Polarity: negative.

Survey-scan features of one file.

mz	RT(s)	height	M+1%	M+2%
882.112	223	5.1e2	-	-
879.114	223	4.1e2	-	-
775.199	223	3.6e2	38	-
881.108	223	3.2e2	-	-
1535.371	223	2.8e2	-	-
795.149	223	2.3e2	-	-
837.191	223	2.2e2	-	-
1537.365	223	1.9e2	-	-
867.103	223	1.6e2	-	-
865.105	223	1.4e2	-	-
864.105	223	1.2e2	-	-
858.156	223	1.1e2	-	-
866.098	223	9.7e1	-	-
869.109	223	9.1e1	-	-
863.105	223	8.0e1	-	-
943.064	223	7.1e1	-	-
974.162	223	4.4e1	-	-
838.142	224	3.0e2	68	-
834.142	224	2.0e2	48	-
797.140	224	1.4e2	-	-
845.138	224	1.2e2	-	-
792.132	224	9.8e1	-	-
807.196	224	6.1e1	-	-
831.127	224	4.8e1	-	-
989.052	224	4.7e1	-	-
946.063	224	3.6e1	-	-
969.016	224	3.2e1	-	-
753.181	224	3.2e1	-	-
583.209	225	8.1e1	-	-
386.122	228	6.0e2	-	-
533.043	228	4.3e2	21	-
530.026	228	2.0e2	-	-
529.008	228	1.7e2	-	-
355.106	228	1.1e2	-	-
248.943	228	2.6e1	-	-
250.942	229	2.8e1	-	-
551.179	230	1.8e2	28	-
231.069	232	5.4e2	-	-
158.894	233	4.1e1	-	-
385.116	236	5.6e2	-	-
551.181	236	1.8e2	-	-
609.151	238	2.6e4	31	-
1220.313	238	8.7e3	-	-
711.079	238	1.0e3	33	52
607.133	238	5.6e2	-	-
1218.302	238	4.1e2	-	-
755.045	238	3.1e2	-	-
737.036	238	2.6e2	-	-
709.082	238	2.3e2	42	-
753.043	238	2.2e2	-	-
735.035	238	2.2e2	66	-
708.072	238	2.1e2	-	-
734.033	238	1.8e2	-	-
754.049	238	1.7e2	-	-
757.045	238	1.2e2	-	-
731.032	238	1.2e2	-	-
715.070	238	1.1e2	-	-
812.991	238	1.1e2	-	-
810.987	238	7.4e1	46	-
519.190	238	6.7e1	-	-
673.120	238	3.6e1	-	-
779.050	238	3.3e1	-	-
667.189	239	1.6e2	-	-
806.963	239	2.9e1	-	-
433.208	239	2.7e1	-	-
307.088	240	4.1e2	-	-
250.947	241	2.8e1	-	-
248.938	241	2.5e1	-	-
737.177	243	2.5e1	-	-
579.138	244	2.8e3	-	-
681.065	244	6.8e2	33	53
727.070	244	2.8e2	-	-
751.028	244	2.8e2	-	-
750.028	244	2.2e2	-	-
725.056	244	1.9e2	-	-
747.028	244	1.9e2	-	-
624.138	244	1.8e2	-	-
729.063	244	1.3e2	-	-
679.065	244	1.2e2	-	-
782.989	244	1.0e2	-	-
784.994	244	9.3e1	-	-
722.045	244	8.5e1	-	-
719.041	244	6.7e1	-	-
785.982	244	3.9e1	-	-
625.145	245	1.3e4	-	-
755.208	245	2.5e2	38	17
623.129	245	2.4e2	-	-
639.125	245	7.7e1	-	-
641.147	245	5.3e1	-	-
821.966	245	3.6e1	-	-
159.893	249	5.9e1	-	-
709.201	250	3.0e2	-	-
769.215	250	2.4e2	-	-
551.180	250	1.4e2	-	-
162.894	250	7.7e1	-	-
246.940	250	2.7e1	-	-
740.208	251	7.3e1	-	-
161.895	251	3.6e1	-	-
402.089	254	1.2e3	-	-
996.260	254	7.2e2	47	-
738.050	254	3.7e2	-	-
743.084	254	2.0e2	44	-
404.094	254	1.8e2	-	-
839.984	254	4.2e1	-	-
593.154	255	4.2e4	29	-
1187.324	255	2.4e4	53	12
593.748	255	2.7e3	-	-
593.908	255	2.6e3	-	-
593.538	255	2.0e3	-	-
1781.490	255	1.1e3	128	66
739.053	255	6.2e2	-	-
741.075	255	5.6e2	34	-
596.179	255	5.2e2	-	-
737.052	255	4.8e2	-	-
736.053	255	4.0e2	-	-
733.050	255	3.0e2	-	-
735.057	255	2.6e2	-	-
1839.413	255	2.2e2	60	-
594.902	255	2.2e2	-	-
1215.282	255	1.4e2	82	-
1246.258	255	1.2e2	-	-
1335.221	255	8.1e1	-	-
1217.789	255	4.1e1	-	-
1282.236	255	3.9e1	-	-
693.082	256	2.6e2	33	-
1244.253	256	2.3e2	-	-
692.079	256	2.3e2	-	-
1315.210	256	2.1e2	-	-
594.418	256	1.8e2	-	-
619.612	256	4.9e1	-	-
631.144	256	2.8e1	-	-
695.086	257	9.5e2	32	44
719.041	257	1.9e2	-	-
591.139	257	1.9e2	-	-
445.081	257	1.7e2	-	-
711.099	257	1.5e2	-	-
824.093	257	5.9e1	-	-
661.153	257	5.7e1	-	-
798.023	257	4.9e1	-	-
819.016	257	4.1e1	-	-
1218.341	258	3.0e3	-	-
1343.231	258	1.2e2	-	-
1270.259	258	6.2e1	-	-
623.165	259	2.7e4	34	-
771.094	259	9.4e2	39	-
769.062	259	5.5e2	-	-
766.063	259	3.1e2	-	-
768.060	259	2.9e2	-	-
725.096	259	2.6e2	-	-
727.092	259	1.6e2	-	-
775.099	259	1.0e2	-	-
739.216	260	4.1e2	42	-
610.161	261	4.4e3	-	-
1233.328	261	7.0e2	-	-
1221.324	261	6.7e2	35	-
755.046	261	6.2e2	-	-
753.047	261	5.1e2	64	-
713.074	261	3.8e2	-	-
752.047	261	3.5e2	-	-
749.047	261	3.0e2	32	75
1203.312	261	2.7e2	63	-
712.080	261	2.3e2	-	-
737.037	261	1.7e2	-	-
739.042	261	1.0e2	-	-
817.013	261	4.4e1	-	-
609.150	262	2.2e4	-	-
402.092	262	4.6e2	-	-
665.073	262	4.5e2	-	-
667.074	262	2.3e2	-	-
709.078	262	2.2e2	-	-
813.995	262	6.5e1	-	-
639.151	263	6.3e1	-	-
769.226	264	1.9e2	-	-
741.083	265	1.8e2	-	-
740.206	265	1.0e2	-	-
740.034	265	3.0e1	-	-
595.157	266	1.3e2	-	-
146.900	266	2.9e1	-	-
161.895	267	3.7e1	-	-
477.068	269	5.0e2	-	-
1220.464	269	7.6e1	-	-
164.897	269	4.6e1	-	-
577.160	275	5.0e4	33	-
1155.328	275	3.1e4	61	-
1157.355	275	4.3e3	23	-
725.082	275	8.1e2	31	30
723.059	275	7.9e2	32	-
721.056	275	6.3e2	-	-
720.058	275	5.4e2	-	-
580.180	275	4.9e2	-	-
722.058	275	4.8e2	-	-
717.058	275	3.9e2	-	-
1790.433	275	3.3e2	-	-
677.090	275	2.2e2	-	-
1257.272	275	2.2e2	-	-
680.094	275	1.9e2	-	-
676.090	275	1.8e2	-	-
1182.787	275	1.8e2	-	-
640.161	275	1.2e2	-	-
581.029	275	8.9e1	-	-
